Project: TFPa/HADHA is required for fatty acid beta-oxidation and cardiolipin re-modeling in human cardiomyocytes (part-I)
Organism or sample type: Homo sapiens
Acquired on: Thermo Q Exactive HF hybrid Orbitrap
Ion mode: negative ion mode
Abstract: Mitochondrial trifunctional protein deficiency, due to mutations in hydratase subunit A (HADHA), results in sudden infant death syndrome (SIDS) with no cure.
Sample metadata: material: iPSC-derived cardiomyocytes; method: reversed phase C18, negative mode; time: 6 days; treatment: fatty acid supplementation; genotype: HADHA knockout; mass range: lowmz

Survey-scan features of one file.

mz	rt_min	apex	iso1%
673.4820	4.84	2.3e5	46
554.4791	4.84	2.3e5	-
766.5420	4.84	2.3e5	54
922.5802	4.84	2.3e5	40
662.4775	4.84	2.3e5	-
210.1505	4.84	2.2e5	-
816.5330	4.84	2.1e5	-
417.3223	4.84	2.0e5	-
210.3952	4.84	1.9e5	-
761.5183	4.84	1.8e5	-
765.5274	4.84	1.7e5	-
749.5828	4.84	1.7e5	-
135.0347	4.84	1.6e5	-
744.5206	4.84	1.4e5	76
701.5138	4.85	2.6e5	-
772.5298	4.85	1.8e5	-
212.1288	4.86	7.9e5	-
788.5238	4.87	9.7e5	52
758.5796	4.88	4.0e5	34
178.0613	4.88	1.5e5	-
383.1746	4.89	1.9e5	-
157.0510	4.89	1.4e5	-
744.5642	4.89	1.4e5	-
698.5585	4.89	1.3e5	-
212.0934	4.90	2.3e5	-
141.0000	4.91	5.3e5	-
209.6405	4.91	1.8e5	-
215.8981	4.91	1.5e5	-
253.2171	4.91	1.3e5	-
794.5935	4.91	1.3e5	-
815.5543	4.91	1.3e5	-
722.5132	4.92	4.8e5	-
204.1503	4.92	2.5e5	-
204.3951	4.92	2.2e5	-
898.5799	4.92	2.0e5	-
696.4994	4.92	1.7e5	-
793.5371	4.92	1.5e5	-
708.4980	4.92	3.8e5	44
580.4947	4.92	2.6e5	-
742.5393	4.93	4.8e5	32
204.1442	4.93	4.8e5	-
816.9939	4.93	1.3e5	-
594.5108	4.94	7.6e5	36
796.5515	4.94	4.5e5	46
772.5303	4.94	4.1e5	52
775.5977	4.94	3.7e5	46
184.6273	4.94	2.1e5	-
570.4665	4.94	2.0e5	-
799.5538	4.95	1.5e5	-
143.1066	4.95	1.3e5	-
197.1364	4.96	3.9e5	-
873.5885	4.96	2.2e5	88
197.1421	4.96	1.9e5	-
197.3873	4.96	1.5e5	-
901.5838	4.96	1.3e5	-
211.2276	4.96	2.2e5	-
892.6085	4.96	2.1e5	-
212.9267	4.96	2.0e5	-
212.0999	4.96	1.3e5	-
279.2329	4.97	2.5e5	-
212.9238	4.97	1.3e5	-
303.2329	4.98	1.4e5	-
187.3836	5.00	5.5e5	-
849.4603	5.00	4.8e5	56
187.3890	5.00	3.1e5	-
187.6345	5.00	2.6e5	-
749.9037	5.00	1.8e5	-
135.0347	5.00	1.6e5	-
210.6485	5.00	1.3e5	-
734.5145	5.00	1.3e5	-
187.6395	5.00	1.3e5	-
144.0556	5.01	2.7e5	-
778.5617	5.02	3.0e5	17
239.0594	5.03	8.5e5	-
165.0400	5.03	8.2e5	-
191.1311	5.03	2.1e5	-
846.5286	5.03	1.9e5	-
297.0470	5.03	1.4e5	-
212.0142	5.03	3.4e5	-
223.0278	5.03	2.6e5	-
212.0163	5.04	7.8e5	-
142.0192	5.04	2.6e5	-
667.4737	5.04	1.2e5	-
212.9271	5.05	1.7e5	-
171.1381	5.05	1.3e5	-
543.4665	5.06	2.9e5	39
132.0556	5.06	2.8e5	-
269.2486	5.06	2.1e5	-
570.4856	5.06	7.1e5	35
826.5580	5.06	5.6e5	56
792.5485	5.06	3.0e5	-
521.3851	5.07	1.8e5	21
804.5765	5.08	4.2e5	56
696.4985	5.08	2.7e5	58
864.5756	5.08	2.2e5	-
121.0395	5.08	1.5e5	-
619.4621	5.08	1.3e5	-
294.1794	5.08	1.3e5	-
787.5345	5.08	1.2e5	-
114.9350	5.09	2.7e5	-
837.5479	5.10	1.4e5	-
211.2254	5.10	1.4e5	-
212.0188	5.10	7.9e5	-
822.5673	5.10	2.1e5	-
489.3952	5.11	4.5e5	33
796.5517	5.11	1.9e5	51
122.0348	5.11	1.7e5	-
116.9333	5.11	1.4e5	-
481.3307	5.11	1.3e5	-
367.2440	5.12	8.1e5	23
394.2630	5.12	8.0e5	24
115.9195	5.12	7.9e5	-
139.0059	5.12	6.0e5	-
159.9746	5.12	5.0e5	-
899.6037	5.12	4.5e5	57
101.9325	5.12	4.4e5	-
116.9273	5.12	3.5e5	-
164.0456	5.12	2.4e5	-
156.9800	5.12	2.1e5	-
873.5875	5.12	2.1e5	-
734.5142	5.12	1.9e5	55
311.1689	5.12	1.8e5	-
840.4501	5.12	1.8e5	51
393.2953	5.12	1.5e5	-
304.2481	5.12	1.5e5	-
185.1311	5.12	1.5e5	-
808.5132	5.12	1.4e5	-
508.3498	5.12	1.4e5	-
133.0131	5.12	1.4e5	-
202.9868	5.12	1.3e5	-
910.5801	5.12	1.2e5	-
801.5664	5.13	7.3e5	-
136.8905	5.13	5.0e5	-
889.5825	5.13	4.9e5	61
473.2826	5.13	1.9e5	-
135.8936	5.13	1.8e5	-
208.3507	5.13	1.6e5	-
646.4832	5.13	1.4e5	-
212.1312	5.14	8.5e5	11
212.0557	5.14	2.8e5	-
822.5274	5.14	1.5e5	-
148.0506	5.14	1.4e5	-
836.5828	5.14	5.4e5	60
171.0664	5.14	1.3e5	-
123.0552	5.15	1.2e5	-
854.5925	5.16	6.8e5	55
450.3152	5.16	2.9e5	-
119.0239	5.16	2.7e5	-
582.5114	5.16	1.8e5	-
331.2673	5.16	1.7e5	-
212.0858	5.17	8.0e5	-
215.8964	5.17	1.5e5	-
212.0971	5.17	1.3e5	-
419.3200	5.18	3.8e5	26
120.0555	5.18	3.5e5	-
302.0887	5.18	2.2e5	-
116.0242	5.18	1.9e5	-
212.9276	5.18	1.5e5	-
156.0557	5.18	1.3e5	-
272.0961	5.18	1.2e5	-
344.1354	5.18	6.9e5	17
786.5665	5.18	5.0e5	41
107.0238	5.18	1.6e5	-
145.0508	5.18	1.5e5	-
776.5827	5.18	1.5e5	70
288.0307	5.18	1.5e5	-
403.3067	5.18	1.3e5	-
803.5621	5.18	1.3e5	-
144.0556	5.19	2.5e5	-
157.0509	5.19	1.5e5	-
202.9869	5.19	1.3e5	-
256.0830	5.19	1.2e5	-
672.4989	5.20	3.8e5	33
133.0396	5.20	1.3e5	-
212.0156	5.21	7.2e5	-
493.3593	5.21	2.8e5	42
230.0488	5.21	2.2e5	-
790.5025	5.21	2.1e5	52
822.4402	5.22	6.8e5	56
804.5169	5.22	4.5e5	56
139.0059	5.22	3.5e5	-
339.2000	5.22	1.6e5	-
772.5519	5.22	8.3e5	45
180.8792	5.22	4.6e5	-
785.5098	5.22	4.2e5	-
212.0590	5.22	3.2e5	-
1054.7893	5.22	2.9e5	-
838.5990	5.22	2.4e5	35
180.6335	5.23	5.6e5	-
907.5645	5.23	2.6e5	50
723.8685	5.23	1.4e5	-
180.8843	5.24	2.5e5	-
208.3533	5.24	1.4e5	-
212.0900	5.25	3.9e5	-
715.5771	5.25	1.5e5	-
212.9256	5.26	1.8e5	-
215.0095	5.26	1.3e5	-
753.5291	5.26	1.2e5	-
215.8992	5.27	1.6e5	-
581.5268	5.28	2.8e5	-
211.2285	5.28	2.0e5	-
748.1594	5.28	3.2e5	45
811.5263	5.28	3.2e5	-
830.5335	5.28	2.7e5	-
854.5913	5.28	2.5e5	-
791.5480	5.28	2.0e5	-
156.9800	5.28	1.7e5	-
763.5496	5.28	1.6e5	-
1081.8069	5.28	1.4e5	-
187.1377	5.29	5.5e5	14
848.4545	5.29	5.2e5	59
802.5982	5.29	4.8e5	56
187.3831	5.29	4.7e5	-
325.1843	5.29	3.5e5	-
828.5773	5.29	3.3e5	56
748.9145	5.29	2.9e5	-
311.1688	5.29	2.6e5	-
187.3885	5.29	2.6e5	-
304.2484	5.29	1.8e5	-
866.5927	5.29	1.5e5	-
212.0932	5.30	2.6e5	-
933.5809	5.30	1.8e5	-
572.4328	5.31	2.3e5	-
749.4706	5.31	1.8e5	-
389.2911	5.31	1.5e5	-
212.0538	5.32	2.1e5	-
198.3952	5.32	2.0e5	-
619.4617	5.32	1.7e5	30
212.0191	5.33	8.2e5	-
198.1442	5.33	4.3e5	-
718.5396	5.33	2.9e5	-
687.5460	5.33	2.7e5	57
874.5805	5.33	2.4e5	35
198.1499	5.33	2.2e5	-
303.2330	5.33	1.5e5	-
118.3500	5.33	1.3e5	-
212.0856	5.34	8.8e5	-
533.4219	5.34	2.5e5	-
826.5982	5.34	2.4e5	-
894.6244	5.34	2.4e5	63
359.1534	5.34	2.2e5	-
828.6134	5.34	1.6e5	36
786.5310	5.35	1.5e5	-
121.0395	5.35	1.3e5	-
836.5452	5.35	1.2e5	-
567.5107	5.35	1.5e5	-
581.5267	5.36	5.4e5	39
211.2285	5.36	2.1e5	-
212.9252	5.36	2.0e5	-
212.1284	5.37	6.4e5	-
215.8966	5.37	1.4e5	-
174.6286	5.37	1.3e5	-
728.5241	5.38	2.4e5	-
760.5278	5.38	1.7e5	-
744.5546	5.39	4.4e5	-
822.6055	5.39	2.9e5	-
714.5094	5.39	2.8e5	65
900.5960	5.39	2.0e5	-
212.0590	5.40	4.4e5	-
710.5132	5.40	3.1e5	49
819.0302	5.40	1.7e5	-
208.3513	5.40	1.5e5	-
818.1785	5.40	1.5e5	-
819.0135	5.41	1.9e5	122
204.6481	5.41	7.7e5	-
204.6542	5.41	4.0e5	-
204.8990	5.41	3.7e5	-
777.5618	5.41	3.0e5	-
745.5586	5.41	2.3e5	-
204.9050	5.41	2.1e5	-
819.6872	5.41	2.1e5	-
181.1325	5.41	2.0e5	-
800.5615	5.41	2.0e5	-
282.2520	5.41	1.9e5	-
304.2494	5.41	1.7e5	-
191.6352	5.41	1.5e5	-
672.4971	5.41	1.4e5	31
816.5589	5.42	1.9e5	-
465.3262	5.45	1.4e5	-
592.3651	5.45	2.2e5	71
253.2170	5.45	1.8e5	-
1185.7372	5.45	1.5e5	80
828.6138	5.45	1.3e5	-
762.5456	5.46	3.6e5	44
303.2329	5.46	1.5e5	-
621.5213	5.47	6.1e5	47
575.4821	5.47	4.1e5	-
383.1747	5.47	2.2e5	-
211.1522	5.47	2.0e5	-
329.1912	5.47	1.8e5	-
628.5162	5.47	1.7e5	-
619.4621	5.48	2.1e5	-
212.0153	5.49	6.3e5	-
894.6244	5.49	5.8e5	48
791.6298	5.49	4.7e5	39
149.1314	5.49	4.5e5	-
149.1353	5.49	2.6e5	-
149.3824	5.49	1.8e5	-
142.0400	5.49	1.7e5	-
880.6087	5.49	1.6e5	-
212.0970	5.49	1.5e5	-
610.5053	5.49	1.4e5	-
341.1277	5.49	1.3e5	-
563.3987	5.49	1.3e5	-
212.0556	5.49	2.4e5	-
145.6276	5.49	2.2e5	-
288.0307	5.49	1.7e5	-
493.3595	5.49	1.5e5	-
696.4882	5.50	4.5e5	51
157.0509	5.50	1.4e5	-
912.5959	5.50	1.4e5	-
212.1330	5.51	7.3e5	-
852.6135	5.51	2.6e5	49
107.0238	5.51	1.7e5	-
798.5284	5.51	1.7e5	-
145.0508	5.51	1.5e5	-
786.6115	5.52	4.1e5	50
114.9351	5.52	2.1e5	-
179.1311	5.52	2.0e5	-
302.0886	5.52	1.9e5	-
212.0537	5.52	1.5e5	-
926.6123	5.52	1.5e5	-
901.6194	5.52	1.4e5	-
913.5993	5.52	1.3e5	-
112.9844	5.53	1.3e5	-
826.5981	5.53	1.8e5	-
240.0588	5.53	1.2e5	-
223.0278	5.54	2.8e5	-
211.2261	5.54	1.4e5	-
212.0485	5.54	1.4e5	-
212.9281	5.54	1.2e5	-
239.0594	5.55	7.2e5	-
166.0396	5.55	1.4e5	-
872.6311	5.55	1.3e5	-
212.0195	5.56	8.5e5	-
870.6240	5.56	8.1e5	-
313.0785	5.56	7.7e5	20
507.3750	5.56	3.4e5	-
212.0932	5.56	2.2e5	-
212.9248	5.56	1.5e5	-
857.6108	5.56	1.2e5	-
212.0857	5.57	8.5e5	-
842.5913	5.57	4.0e5	49
623.4899	5.57	1.7e5	-
533.4063	5.57	1.3e5	-
141.0000	5.57	4.8e5	-
212.1273	5.57	4.1e5	-
762.5430	5.57	3.6e5	40
767.6255	5.57	2.2e5	-
211.2291	5.57	1.5e5	-
766.9127	5.57	1.3e5	-
135.0347	5.58	1.6e5	-
171.1381	5.58	1.5e5	-
829.5371	5.59	1.3e5	-
625.5170	5.60	9.5e5	28
191.6349	5.60	6.6e5	-
866.4660	5.60	6.4e5	40
191.6405	5.60	3.6e5	12
598.4983	5.60	3.4e5	-
191.8858	5.60	3.2e5	-
848.5431	5.60	3.2e5	54
562.5209	5.60	2.4e5	-
766.9320	5.60	2.3e5	-
311.1687	5.60	2.2e5	-
191.8913	5.60	1.8e5	-
393.2948	5.60	1.6e5	-
202.9868	5.60	1.4e5	-
597.4733	5.60	1.4e5	-
339.1999	5.60	1.2e5	-
269.0883	5.61	3.4e5	-
434.3383	5.61	1.8e5	-
369.2411	5.61	1.4e5	-
578.4172	5.61	1.2e5	-
834.5286	5.61	1.8e5	27
134.8935	5.62	6.3e5	-
762.5703	5.62	4.3e5	46
359.1534	5.62	2.7e5	-
699.5211	5.62	2.6e5	52
842.4663	5.62	1.7e5	-
185.6351	5.62	1.6e5	-
508.3763	5.62	1.3e5	-
780.5555	5.63	1.8e5	22
810.5281	5.63	1.7e5	47
118.0398	5.64	4.6e5	-
854.6295	5.64	3.5e5	-
122.0347	5.64	2.0e5	-
493.3594	5.64	1.9e5	-
142.0400	5.64	1.7e5	-
685.5058	5.64	1.5e5	57
132.0556	5.64	2.7e5	-
824.5441	5.64	2.6e5	39
157.0509	5.64	2.0e5	-
806.5922	5.64	1.8e5	-
178.0613	5.65	1.4e5	-
788.5831	5.66	4.8e5	57
394.2630	5.66	2.8e5	-
211.2255	5.66	1.9e5	-
159.9746	5.67	3.1e5	-
139.0059	5.67	2.7e5	-
212.0556	5.67	2.2e5	-
